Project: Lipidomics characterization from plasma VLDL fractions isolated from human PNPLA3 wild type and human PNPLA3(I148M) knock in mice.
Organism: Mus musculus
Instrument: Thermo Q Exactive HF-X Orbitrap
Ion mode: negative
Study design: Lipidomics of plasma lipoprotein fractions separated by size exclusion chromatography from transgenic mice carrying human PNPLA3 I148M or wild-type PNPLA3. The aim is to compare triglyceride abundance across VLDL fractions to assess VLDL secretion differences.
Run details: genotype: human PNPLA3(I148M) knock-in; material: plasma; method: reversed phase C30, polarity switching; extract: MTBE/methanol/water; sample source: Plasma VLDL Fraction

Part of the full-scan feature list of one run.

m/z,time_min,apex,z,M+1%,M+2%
576.882,7.98,7.8e4,-,-,-
590.898,7.98,7.0e4,-,-,-
480.961,7.98,5.0e4,-,-,-
237.076,7.99,6.7e4,-,-,-
838.949,7.99,6.3e4,-,-,-
362.941,8.01,6.9e4,-,-,-
743.596,8.02,9.6e4,-,-,-
208.072,8.02,7.9e4,-,-,-
670.839,8.02,6.9e4,-,-,-
209.154,8.02,4.2e4,-,-,-
396.891,8.04,7.4e4,-,-,-
343.124,8.05,9.0e4,-,-,-
346.997,8.05,7.6e4,-,-,-
621.867,8.05,6.3e4,-,-,-
542.854,8.05,5.0e4,-,-,-
582.883,8.06,5.9e4,-,-,-
500.906,8.08,8.7e4,-,-,-
253.145,8.08,7.4e4,-,-,-
554.939,8.08,7.3e4,-,-,-
249.010,8.09,1.4e5,-,-,-
224.959,8.09,1.3e5,-,-,-
247.795,8.09,9.1e4,-,-,-
357.064,8.11,4.8e4,-,-,-
249.964,8.12,9.2e4,-,-,-
280.090,8.12,6.6e4,-,-,-
369.879,8.12,6.3e4,-,-,-
248.829,8.14,1.1e5,-,-,-
249.014,8.14,1.0e5,-,-,-
297.153,8.14,5.3e4,-,-,-
773.643,8.15,7.4e4,-,-,-
506.872,8.15,6.1e4,-,-,-
267.068,8.17,6.0e4,-,-,-
367.135,8.18,5.1e4,-,-,-
372.114,8.20,8.9e4,-,-,-
229.051,8.20,8.0e4,-,-,-
690.783,8.20,7.2e4,-,-,-
244.114,8.21,8.4e4,-,-,-
472.936,8.21,8.0e4,-,-,-
756.945,8.21,6.7e4,-,-,-
540.924,8.24,8.2e4,-,-,-
